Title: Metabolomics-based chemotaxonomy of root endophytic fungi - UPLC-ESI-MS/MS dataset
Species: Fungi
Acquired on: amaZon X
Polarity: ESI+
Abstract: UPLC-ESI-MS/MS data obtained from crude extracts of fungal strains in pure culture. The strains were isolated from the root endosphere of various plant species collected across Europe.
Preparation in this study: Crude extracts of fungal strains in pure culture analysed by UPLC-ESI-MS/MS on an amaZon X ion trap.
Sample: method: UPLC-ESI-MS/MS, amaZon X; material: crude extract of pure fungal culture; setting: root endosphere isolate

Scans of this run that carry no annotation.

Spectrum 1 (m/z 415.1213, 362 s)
[227.0755,11];[261.1410,12];[273.0407,10];[285.0543,10];[289.1297,12];[315.1051,16];[317.1880,10];[329.1162,17];[333.1389,18];[335.1048,13];[337.1136,13];[349.1472,14];[351.1351,35];[352.1515,12];[353.1464,21];[355.1208,15];[361.1430,17];[367.1448,14];[369.1369,69];[370.0815,19];[371.1417,17];[377.1385,17];[378.1814,11];[379.1587,32];[395.1656,74];[396.1297,21];[397.1352,100];[398.1829,15]

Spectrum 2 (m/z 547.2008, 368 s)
[207.9872,4];[232.9377,8];[234.9535,3];[292.9470,8];[294.9278,2];[359.9797,20];[360.9650,4];[362.0345,7];[401.9903,3];[420.0183,100];[421.0077,16];[421.9940,39];[460.0263,10];[461.9774,4];[527.9679,3]

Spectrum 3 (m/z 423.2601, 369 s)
[285.0808,4];[292.0647,2];[296.9983,2];[310.8671,4];[311.0753,3];[321.0535,2];[332.1546,3];[333.0771,3];[335.1207,10];[350.2166,3];[361.1141,3];[367.1188,3];[369.1671,2];[376.0987,3];[378.0892,2];[379.1356,4];[385.2079,3];[387.1079,7];[388.2549,2];[399.7726,3];[404.0525,5];[405.1745,100];[406.1514,21];[407.1710,10]

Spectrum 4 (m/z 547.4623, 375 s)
[232.9359,8];[234.9351,4];[292.9665,8];[294.9556,4];[299.9847,4];[359.9904,25];[360.9253,3];[362.0538,10];[420.0317,100];[421.0307,16];[422.0325,40];[460.0376,14];[462.0062,3];[527.9291,2]

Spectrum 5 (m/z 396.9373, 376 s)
[243.1048,10];[271.1027,5];[273.2087,13];[283.1251,23];[287.1100,5];[289.1573,6];[291.1302,11];[301.1303,64];[302.1635,13];[313.0898,13];[315.1470,34];[318.1478,7];[319.1436,25];[331.1127,47];[332.1048,9];[333.1394,21];[334.1379,5];[335.1329,11];[337.1378,10];[343.1534,41];[349.1258,7];[351.1361,19];[361.1330,34];[367.1193,6];[377.1498,37];[378.1905,11];[379.1287,100];[380.1434,9]

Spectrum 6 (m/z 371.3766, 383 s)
[113.0482,4];[217.1226,7];[223.0583,4];[225.0712,3];[237.1531,3];[247.1103,3];[249.0588,2];[255.0732,6];[259.0970,49];[260.1668,8];[265.1180,4];[267.0876,2];[277.0444,3];[279.1102,3];[289.1096,4];[293.0810,3];[296.1310,3];[297.0706,5];[307.1391,6];[311.1352,4];[312.1030,2];[317.1075,5];[325.1501,4];[335.1316,11];[336.1256,2];[352.0531,2];[353.1489,100];[354.1210,17]

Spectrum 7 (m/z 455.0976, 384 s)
[263.1181,8];[279.1851,8];[281.0957,8];[283.1997,8];[285.0254,11];[301.0292,11];[311.0589,10];[313.0833,11];[337.0898,25];[338.1276,8];[339.1504,13];[353.1231,8];[355.0766,37];[356.0915,14];[371.1145,19];[373.1198,24];[375.0216,8];[379.0807,13];[380.2233,9];[391.1096,17];[395.1551,14];[407.0985,9];[409.0645,15];[435.1515,100];[436.1348,20];[437.1547,96];[438.1441,22];[439.1852,22]

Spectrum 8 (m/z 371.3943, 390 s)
[173.1372,9];[189.0638,4];[213.0702,7];[217.0733,12];[225.0957,8];[255.0559,7];[259.1091,26];[271.1055,9];[275.0655,5];[282.1110,5];[293.1218,8];[295.0924,6];[296.1572,5];[297.0779,5];[307.1703,5];[308.0506,5];[310.1352,10];[311.1910,8];[317.1247,9];[325.2122,6];[327.1100,5];[334.1707,5];[335.1502,17];[352.2317,10];[353.1608,100];[354.1459,18];[355.0564,8];[358.8987,4]

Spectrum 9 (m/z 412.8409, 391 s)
[243.1311,3];[245.1265,4];[271.0958,2];[297.0539,4];[305.1364,3];[307.1528,2];[309.2047,3];[311.2003,2];[313.0687,3];[333.1552,7];[335.1318,5];[337.1151,5];[339.1768,8];[349.1160,2];[351.1505,9];[352.1528,2];[353.0917,2];[355.1037,6];[365.2088,4];[367.1663,11];[369.1159,33];[370.1554,5];[375.2195,4];[377.1413,6];[393.1537,26];[394.1726,6];[395.1151,100];[396.0907,20]

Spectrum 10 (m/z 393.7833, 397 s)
[237.0185,9];[249.0461,9];[253.1352,4];[255.0530,8];[265.0201,8];[277.0469,6];[279.1694,4];[292.0988,15];[293.0847,92];[294.0336,16];[301.0695,4];[307.1261,18];[308.1042,6];[309.0956,7];[321.0689,20];[322.0666,5];[331.1503,5];[333.1732,8];[335.0737,32];[337.1497,6];[349.1447,5];[351.1295,4];[375.1029,17];[376.0857,6];[377.1869,13];[378.0945,100];[379.1344,23];[380.0892,5]

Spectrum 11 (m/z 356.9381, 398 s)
[201.0884,27];[209.1109,19];[213.1390,5];[227.1094,53];[243.0498,6];[244.1116,6];[245.1332,100];[246.0862,7];[253.1074,7];[255.1684,5];[258.0972,11];[259.0866,5];[277.1475,5];[279.1511,7];[291.1618,5];[293.1330,5];[295.1680,7];[297.1313,17];[299.1228,8];[309.1603,5];[311.1222,15];[315.1408,16];[319.1264,13];[320.0828,6];[321.0999,6];[337.0732,83];[338.1157,16];[339.0936,29]

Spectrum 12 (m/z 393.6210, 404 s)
[135.1048,11];[175.0962,13];[237.0580,10];[249.1070,13];[255.0745,20];[271.0498,10];[281.1822,13];[289.1869,24];[291.0837,17];[293.0549,55];[294.0580,10];[295.1489,9];[305.0276,9];[307.1298,24];[309.1153,19];[317.1809,15];[321.0905,10];[333.1465,34];[335.0828,28];[346.1514,13];[347.1801,30];[349.0833,13];[351.2184,12];[365.2137,11];[375.1622,100];[376.2279,14];[377.1220,32];[378.0811,28]

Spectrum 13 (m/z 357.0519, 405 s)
[201.0398,3];[243.0841,15];[245.0555,5];[258.0306,12];[259.0787,6];[265.1158,3];[267.1438,4];[269.0725,4];[271.1632,3];[277.1414,3];[281.2166,4];[291.1317,2];[293.1046,4];[295.1201,7];[297.1475,5];[299.1516,3];[301.1920,4];[309.0835,8];[310.1310,3];[311.0410,4];[314.9452,2];[319.1190,19];[320.2130,4];[323.1256,3];[327.1010,3];[337.1148,100];[338.1333,18];[339.1675,10]

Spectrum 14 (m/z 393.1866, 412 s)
[237.0949,5];[243.2654,3];[265.0710,5];[277.1615,3];[291.1575,4];[292.1459,6];[293.0716,17];[294.0889,8];[307.1157,8];[308.1542,3];[319.1183,3];[321.1180,6];[333.1339,11];[334.0699,3];[335.1269,5];[345.2021,4];[347.1943,5];[349.1566,5];[351.1744,3];[357.0324,3];[363.1056,3];[365.0253,3];[373.1036,7];[375.1381,16];[376.0774,100];[377.0743,18];[378.0999,37];[379.0890,6]

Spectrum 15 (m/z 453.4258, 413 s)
[267.1834,14];[285.1381,67];[295.0547,51];[301.0274,13];[302.0857,24];[311.1004,16];[313.1249,23];[321.1253,26];[322.0617,12];[337.0997,42];[338.1102,12];[339.1189,11];[353.0647,29];[355.1293,17];[363.0874,12];[370.0859,12];[371.0607,10];[377.2024,10];[391.1340,26];[395.0755,10];[408.1458,14];[409.0817,31];[421.1186,41];[433.1593,23];[434.0851,22];[435.1434,100];[436.1198,44];[437.1569,51]

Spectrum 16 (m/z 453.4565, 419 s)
[267.0771,11];[285.1158,100];[286.1583,13];[301.1140,10];[302.1048,8];[311.0430,3];[313.0553,8];[315.0564,5];[322.1071,4];[337.0400,9];[339.0938,5];[353.0053,5];[355.0951,11];[356.0798,12];[371.1227,4];[377.1399,24];[378.1163,11];[395.1441,31];[409.2307,10];[410.1342,5];[417.2097,12];[418.1166,3];[423.2164,4];[425.1994,4];[434.1714,11];[435.1453,69];[436.1237,15];[437.0859,12]

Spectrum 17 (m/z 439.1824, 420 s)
[267.0793,9];[279.0785,6];[284.0386,7];[285.0927,14];[295.1028,7];[311.1109,7];[313.0441,5];[317.1372,7];[321.1031,8];[323.1446,7];[337.1894,8];[339.1185,36];[340.1799,9];[341.1252,8];[355.1665,9];[357.1210,52];[358.1413,15];[363.1540,5];[391.0997,9];[393.1167,6];[395.2172,6];[403.2150,9];[409.1581,9];[419.1749,31];[420.1978,11];[421.1557,100];[422.1320,39];[423.1523,11]

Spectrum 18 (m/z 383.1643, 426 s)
[189.0694,8];[223.1140,48];[227.0913,24];[237.1089,15];[241.1309,7];[243.1033,11];[245.1531,16];[255.0945,20];[261.1396,20];[271.0645,13];[279.1227,10];[281.1253,7];[283.1252,54];[305.1737,27];[306.1004,7];[307.1360,25];[308.1731,7];[319.1052,7];[321.1552,9];[323.1496,18];[325.1432,55];[326.1806,14];[337.1475,10];[341.1556,7];[347.2070,30];[363.1633,18];[365.1461,100];[366.1551,15]

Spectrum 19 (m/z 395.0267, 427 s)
[199.1145,9];[239.1483,9];[241.1318,15];[243.0827,23];[253.1415,8];[255.1320,8];[263.1124,8];[273.1266,7];[289.1423,8];[291.1193,19];[293.1252,12];[307.2241,11];[319.1720,12];[331.2098,23];[333.1672,28];[335.1365,23];[337.0973,30];[349.1871,36];[350.1823,9];[351.1238,14];[353.1220,9];[359.1703,19];[360.1627,8];[367.1940,8];[375.1348,33];[376.1199,10];[377.1548,100];[378.1044,18]

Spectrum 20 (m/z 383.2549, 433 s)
[189.0436,9];[223.1303,89];[224.0782,9];[227.1191,13];[241.1357,17];[243.1277,9];[255.1353,10];[261.1071,22];[265.1238,7];[279.1185,8];[283.1511,95];[284.0851,12];[285.0730,6];[289.2012,6];[301.1063,6];[305.1946,31];[306.1481,7];[307.1199,15];[323.1529,15];[324.1229,6];[325.1186,89];[326.1959,14];[335.1873,6];[339.1091,6];[347.1530,16];[363.1657,14];[365.1705,100];[366.1020,10]

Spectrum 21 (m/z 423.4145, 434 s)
[285.0915,11];[332.1033,2];[335.1686,6];[361.1678,3];[377.1110,2];[379.1350,13];[380.1720,3];[387.0777,8];[393.1280,2];[404.1460,3];[405.1483,100];[406.1734,23];[407.1738,12]

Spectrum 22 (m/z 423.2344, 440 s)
[227.1331,4];[237.0785,3];[255.1808,8];[281.1314,6];[283.1058,6];[285.0683,11];[293.1549,4];[309.1425,5];[333.0978,4];[335.1629,5];[349.1229,3];[351.2833,4];[359.1755,6];[361.1088,17];[362.1541,9];[376.2352,3];[377.1455,10];[378.1133,4];[379.1514,100];[380.1837,19];[385.2089,4];[387.2198,7];[393.1262,8];[403.1664,30];[404.1762,16];[405.1646,92];[406.1510,26];[407.1902,7]

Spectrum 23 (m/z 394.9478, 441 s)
[241.1148,5];[243.0847,7];[255.1796,5];[279.1631,8];[281.1657,8];[287.1536,14];[295.1453,7];[305.1708,7];[307.1583,5];[315.2483,7];[317.1428,6];[329.2256,8];[331.1701,14];[333.1436,13];[334.2436,6];[335.1522,8];[347.1783,33];[348.2494,14];[349.2074,10];[350.2121,6];[351.2073,7];[357.1703,27];[358.1585,5];[359.1542,10];[375.1541,100];[376.1781,32];[377.1458,37];[378.2697,8]

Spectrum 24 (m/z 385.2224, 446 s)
[135.0916,3];[187.1860,4];[199.0925,3];[201.2127,2];[203.1515,5];[215.1808,5];[231.0653,3];[239.1185,3];[253.1246,3];[255.1335,5];[279.1198,3];[283.1862,4];[291.0669,3];[297.1326,4];[299.1926,3];[309.1580,3];[311.2021,5];[321.2460,6];[325.1303,3];[337.2476,6];[339.2107,13];[340.1793,5];[349.1447,18];[350.2229,6];[365.1471,11];[366.1740,6];[367.2251,100];[368.2656,20]

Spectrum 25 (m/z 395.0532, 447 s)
[221.1226,5];[225.1408,12];[239.1417,8];[241.1098,9];[243.0925,62];[244.0727,7];[255.1704,8];[263.1144,8];[271.1176,6];[289.1730,9];[291.0864,11];[293.2043,8];[305.1419,6];[307.1758,8];[317.1847,15];[331.1706,15];[333.1570,10];[335.1951,24];[337.1460,7];[347.1593,7];[349.1821,39];[350.1456,7];[351.1453,10];[359.1613,16];[375.1161,26];[376.1087,9];[377.1728,100];[378.1729,18]

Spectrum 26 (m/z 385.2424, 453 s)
[213.1199,6];[215.1315,6];[227.0500,5];[231.1155,9];[237.0577,6];[243.0898,10];[245.1142,7];[255.1805,8];[269.1060,6];[271.0929,9];[279.2046,5];[281.1232,6];[285.1652,7];[289.1954,7];[297.1838,9];[307.1384,6];[319.2050,6];[323.1622,11];[325.1931,8];[337.1779,9];[339.2009,17];[340.1440,11];[347.1100,9];[349.2465,12];[365.1794,61];[366.1590,22];[367.1789,100];[368.1685,13]

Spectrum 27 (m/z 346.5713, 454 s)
[282.2493,4];[301.2189,3];[310.2545,13];[311.2111,2];[328.2388,100];[329.2560,23]

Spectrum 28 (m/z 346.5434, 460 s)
[227.1156,3];[246.2945,2];[253.0957,2];[264.3270,4];[275.2598,2];[280.1798,3];[281.2273,22];[282.2875,6];[283.2382,9];[286.1706,5];[289.0486,2];[292.2384,3];[298.3590,2];[299.2324,37];[301.0790,3];[303.1768,4];[305.2072,4];[309.1142,5];[310.2569,12];[311.2410,3];[317.0799,3];[319.0569,3];[327.2565,100];[328.2350,89];[329.2317,36]

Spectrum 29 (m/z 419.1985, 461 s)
[249.0395,10];[264.0454,9];[265.0266,10];[292.0795,44];[293.0677,39];[295.0435,26];[308.0959,16];[319.1017,18];[321.0767,36];[321.9803,10];[331.1360,9];[335.1204,12];[359.1948,12];[371.2961,15];[373.1177,33];[374.1030,26];[375.1463,30];[377.1313,15];[381.2928,17];[382.1250,10];[383.1867,9];[389.0522,20];[391.1494,18];[399.1483,28];[401.1379,100];[402.1098,23];[403.0342,10];[404.1058,19]

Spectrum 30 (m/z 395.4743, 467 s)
[221.1429,17];[223.1448,21];[225.1160,23];[239.1354,19];[241.1358,18];[243.1300,71];[255.0615,15];[261.1514,17];[265.1609,18];[279.0981,18];[281.1415,19];[289.1638,22];[291.1268,42];[293.1664,19];[305.1728,16];[307.1738,29];[317.1553,32];[331.1791,28];[333.1438,16];[335.1725,57];[337.1282,19];[349.1601,56];[350.1573,23];[351.1631,20];[359.1436,29];[377.1662,100];[378.1766,23];[379.1288,83]

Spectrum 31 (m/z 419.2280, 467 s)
[140.9596,3];[273.1318,3];[291.0497,3];[292.1605,6];[293.0617,7];[295.0185,5];[321.0428,8];[335.0549,3];[341.1997,5];[358.1075,4];[359.1702,5];[365.1811,2];[373.1354,41];[374.0997,15];[375.1037,8];[376.1719,3];[377.1313,6];[383.2744,5];[386.1247,7];[391.0933,3];[399.0887,2];[400.2175,6];[401.1206,100];[402.1686,35];[403.1137,5];[404.1545,3];[405.0388,4];[410.1539,2]

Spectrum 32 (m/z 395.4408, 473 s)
[223.0852,10];[241.1099,36];[243.1205,39];[253.1865,8];[255.1651,15];[261.1185,10];[265.1703,9];[275.1736,13];[289.2257,10];[291.1085,17];[293.1565,12];[303.1506,9];[305.2201,9];[307.1688,16];[317.1645,20];[331.1825,21];[333.1913,17];[335.2045,33];[337.1543,19];[349.1884,54];[350.1789,10];[353.1604,9];[359.1821,35];[375.1750,12];[376.1897,15];[377.1547,100];[378.2000,21];[379.1427,13]

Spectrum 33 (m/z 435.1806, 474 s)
[351.0584,6];[373.2002,14];[374.2353,4];[375.1850,2];[389.2053,14];[390.2049,4];[391.1797,100];[392.1921,21];[415.1390,6];[417.1629,31];[418.1496,9];[419.2057,5]

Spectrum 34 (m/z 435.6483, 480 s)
[373.1747,3];[375.1886,100];[389.1871,2];[391.1866,29];[392.1971,9];[407.1408,2];[416.1552,2];[417.1387,20];[418.1875,4];[419.1880,41]

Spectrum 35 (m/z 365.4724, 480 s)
[135.1031,6];[159.1481,4];[183.0883,4];[187.1103,7];[209.1602,5];[211.1178,5];[213.1157,7];[223.1204,6];[225.1454,11];[241.1583,4];[243.1228,9];[249.1079,8];[251.1551,13];[261.1203,7];[265.1483,4];[267.1524,5];[269.1062,7];[277.1595,5];[279.1182,30];[280.1426,7];[291.1646,7];[305.1464,7];[319.1826,16];[320.1878,5];[329.1599,5];[337.1749,8];[347.1757,100];[348.1844,18]

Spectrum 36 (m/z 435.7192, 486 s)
[267.0962,4];[283.1272,5];[284.1294,2];[285.1326,4];[321.1757,2];[342.1160,2];[355.1761,2];[361.1382,2];[373.2622,8];[375.1804,11];[377.1650,5];[389.1594,6];[390.2089,12];[391.1946,77];[392.1774,20];[393.2520,4];[416.1411,3];[417.1574,100];[418.1198,32];[419.2558,13]

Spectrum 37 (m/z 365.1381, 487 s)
[121.0776,56];[157.1039,42];[197.1800,17];[225.0811,19];[241.0669,25];[243.0868,40];[251.1693,16];[265.0816,15];[275.1295,23];[277.1508,83];[278.0466,14];[279.0972,20];[289.1300,15];[291.0916,20];[293.2179,16];[303.1119,26];[304.1495,16];[305.1997,28];[317.0366,22];[319.2000,35];[321.1210,20];[323.2490,18];[330.1875,14];[335.2336,64];[345.1765,100];[346.2336,22];[347.2007,88];[348.2040,16]

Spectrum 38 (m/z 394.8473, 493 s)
[149.0385,14];[153.0041,13];[215.0618,10];[225.1198,18];[241.0844,14];[243.1188,57];[271.0708,26];[279.1836,13];[291.0590,10];[293.1586,14];[294.1600,10];[303.1042,19];[309.1220,10];[311.1933,10];[313.2143,10];[319.0285,9];[329.2094,9];[331.1554,19];[333.1470,81];[335.0839,14];[347.1611,36];[349.2086,50];[351.1900,10];[359.1596,37];[375.1925,100];[376.1540,23];[377.1791,84];[378.1670,15]

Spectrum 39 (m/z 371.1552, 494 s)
[113.1097,4];[171.1181,3];[183.1750,2];[197.1212,13];[219.0845,4];[223.1507,12];[237.1588,11];[241.1199,88];[242.1725,8];[255.2032,2];[267.1210,3];[281.1594,4];[293.1751,3];[307.1692,53];[308.1768,8];[309.1851,9];[310.2822,5];[311.0754,2];[317.2187,24];[325.2520,4];[333.0813,2];[335.1447,68];[335.7399,3];[336.1494,9];[351.1935,4];[353.1565,100];[354.2563,23]

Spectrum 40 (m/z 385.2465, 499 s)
[147.1346,14];[149.1398,9];[159.0602,9];[171.1035,8];[185.1300,8];[187.0721,9];[201.1910,22];[203.1110,15];[215.1380,18];[221.0959,11];[225.0951,9];[231.1516,22];[243.1276,7];[245.1381,8];[249.1089,10];[255.1431,22];[257.1361,7];[285.1870,11];[319.1948,9];[321.2210,20];[337.1998,9];[339.2497,21];[349.2025,48];[350.2442,14];[365.2208,13];[366.2176,7];[367.2599,100];[368.2351,36]

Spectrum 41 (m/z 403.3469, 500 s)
[133.0206,2];[161.0621,3];[165.0764,3];[173.1701,2];[187.1607,5];[189.1178,4];[199.2055,5];[201.1454,7];[203.0928,3];[215.1463,4];[227.1630,4];[233.2735,2];[235.0747,2];[271.1283,3];[310.2249,3];[317.0977,2];[331.1693,4];[338.1938,2];[339.3459,7];[340.2833,3];[349.2093,17];[350.1641,4];[361.1237,3];[367.2287,59];[368.2299,21];[373.2888,2];[385.2339,100];[386.2212,12]

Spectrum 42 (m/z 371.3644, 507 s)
[113.0770,5];[197.1555,8];[223.1077,5];[237.1360,5];[238.1596,2];[241.1421,62];[242.1501,9];[265.1227,2];[307.1901,54];[308.1646,13];[309.1839,4];[310.1847,2];[317.1579,10];[323.1155,2];[335.1664,54];[336.1319,14];[353.1578,100];[353.7006,4];[354.1494,21]

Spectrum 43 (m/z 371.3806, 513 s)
[197.1420,12];[223.0806,10];[237.1471,7];[241.1659,61];[242.1127,9];[265.1652,3];[268.1064,3];[279.1403,3];[307.1793,46];[308.1402,11];[309.1506,5];[317.1801,11];[318.2247,4];[323.1237,4];[326.1805,3];[335.1806,51];[335.7921,2];[336.1437,18];[353.1606,100];[353.6873,2];[354.1736,25]

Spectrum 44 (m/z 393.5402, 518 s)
[241.0194,10];[244.1912,14];[253.0929,19];[255.1027,9];[268.1182,7];[287.1611,4];[291.0858,5];[295.1566,4];[307.1418,7];[309.1591,10];[329.1844,15];[331.2150,6];[333.1771,8];[335.1506,7];[336.9763,8];[338.2282,4];[347.1827,13];[349.1645,18];[351.2096,10];[355.2947,4];[355.6930,4];[356.1522,19];[357.1201,11];[357.2877,7];[359.1046,8];[374.1646,97];[375.1942,100];[376.1446,4]

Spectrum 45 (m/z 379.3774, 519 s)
[240.1456,5];[256.0368,4];[257.1092,4];[261.1719,4];[263.1538,5];[266.2259,4];[280.1141,9];[284.1532,5];[300.1821,8];[301.1909,5];[302.1986,5];[315.2022,8];[316.1781,6];[317.2177,12];[318.1570,9];[319.1581,6];[320.1527,20];[331.2061,9];[332.1775,61];[333.1942,23];[334.1601,10];[341.1066,4];[342.1398,25];[343.1697,13];[350.1935,7];[359.1214,10];[360.1484,100];[361.1772,40]

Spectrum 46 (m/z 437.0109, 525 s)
[184.1121,7];[196.9893,5];[267.1025,22];[268.1005,18];[271.0743,5];[279.0803,10];[281.1254,6];[283.1783,5];[284.1125,6];[286.1308,4];[303.0511,32];[304.1018,5];[333.0850,4];[337.0811,4];[355.1512,15];[373.1310,7];[374.2952,7];[389.3971,4];[391.2272,100];[392.1849,23];[393.1712,7];[394.1786,5];[407.1949,6];[417.1760,27];[418.3082,17];[419.1760,32];[420.3171,15];[421.2745,5]

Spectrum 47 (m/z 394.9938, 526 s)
[199.1039,32];[215.1547,8];[225.1285,100];[226.1673,11];[227.1129,8];[237.1453,12];[238.1486,18];[239.1647,12];[243.1485,73];[244.1101,8];[253.1404,8];[255.1400,19];[261.1344,7];[277.1419,10];[278.1576,8];[291.1199,15];[303.1509,8];[309.1382,13];[317.1699,10];[319.1768,14];[331.2145,29];[335.1525,7];[337.1178,7];[349.1763,14];[359.1547,30];[360.1965,7];[377.1851,67];[378.2186,13]

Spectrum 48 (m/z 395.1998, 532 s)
[187.0879,11];[199.1025,16];[207.0714,5];[215.0895,4];[225.1012,69];[226.0376,8];[238.1133,9];[239.1035,10];[243.1077,100];[244.1132,9];[253.0971,10];[255.1322,8];[279.1237,5];[291.1967,14];[301.1344,8];[317.1740,5];[319.1306,17];[331.1741,42];[332.1531,10];[333.1941,7];[335.1340,6];[337.1255,12];[341.1881,5];[349.1262,7];[359.1516,28];[360.1239,6];[377.1401,83];[378.1236,14]

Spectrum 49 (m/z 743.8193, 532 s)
[220.0731,10];[327.1547,3];[355.1449,14];[356.1981,2];[395.2131,24];[396.2208,6];[423.1740,100];[424.1762,18];[444.2094,2];[494.2273,5];[512.2262,19];[513.1497,5];[522.2719,2];[607.1454,3];[675.2241,21];[676.1708,5];[725.3041,2]

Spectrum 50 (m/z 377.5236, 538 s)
[239.1126,10];[241.0554,5];[255.1035,6];[263.1042,5];[265.1774,5];[279.1501,15];[280.1355,10];[283.0814,5];[289.1503,5];[299.1655,13];[301.0829,7];[313.1143,4];[315.2612,13];[316.1077,5];[317.1575,34];[319.1251,18];[323.2258,9];[331.1422,100];[332.2289,16];[333.2266,7];[335.1774,7];[341.1299,38];[342.1254,4];[343.1199,6];[349.1838,5];[359.1645,99];[360.1594,40];[361.2190,10]

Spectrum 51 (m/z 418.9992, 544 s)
[184.0604,70];[185.0161,8];[197.0169,22];[198.1050,6];[211.0920,28];[267.0972,56];[268.1157,100];[269.1003,74];[270.0806,8];[281.0591,2];[299.2404,2];[355.1492,2];[361.1350,4];[373.1375,12];[373.3064,4];[374.0979,5];[375.2082,40];[376.1618,2]
